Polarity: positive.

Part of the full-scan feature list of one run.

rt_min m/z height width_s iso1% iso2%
4.30 1242.249 1.1e2 4 108 44
4.34 480.233 3.2e2 3 - -
4.38 179.079 6.9e1 4 - -
4.38 197.089 4.9e1 3 - -
4.39 757.209 2.2e3 3 34 12
4.39 565.167 1.6e2 3 - -
4.41 626.191 2.5e3 4 25 -
4.41 787.219 2.3e3 3 38 10
4.41 678.102 1.6e2 4 - -
4.41 1302.282 6.9e1 3 - -
4.42 482.250 1.9e2 3 - -
4.42 679.108 1.4e2 3 34 -
4.42 647.169 6.5e1 2 - -
4.46 480.234 2.7e2 3 26 -
4.50 482.249 1.4e2 3 32 -
4.52 683.161 3.8e2 4 36 -
4.55 433.122 3.4e2 4 - -
4.61 141.965 1.1e2 79 - -
4.65 503.202 3.2e2 3 27 -
4.65 311.136 8.6e1 3 - -
4.65 323.142 5.2e1 4 - -
4.65 358.152 5.1e1 3 - -
4.66 520.206 8.1e1 4 - -
4.66 593.163 7.5e1 3 33 -
4.67 757.208 1.1e2 3 - -
4.68 147.048 1.7e2 3 - -
4.71 463.133 3.8e2 3 24 -
4.73 449.119 2.6e2 2 25 -
4.74 655.200 4.7e1 3 - -
4.81 158.968 6.3e1 33 13 -
4.85 801.238 5.0e3 4 35 11
4.85 147.050 6.4e1 4 - -
4.85 741.213 1.9e3 4 39 10
4.85 177.062 5.8e1 6 - -
4.86 493.145 4.0e2 4 30 -
4.86 331.091 3.8e2 4 21 -
4.87 771.224 6.4e3 4 35 10
4.87 824.140 8.5e1 3 - -
4.88 825.151 8.2e1 4 46 40
4.89 577.164 4.7e1 3 - -
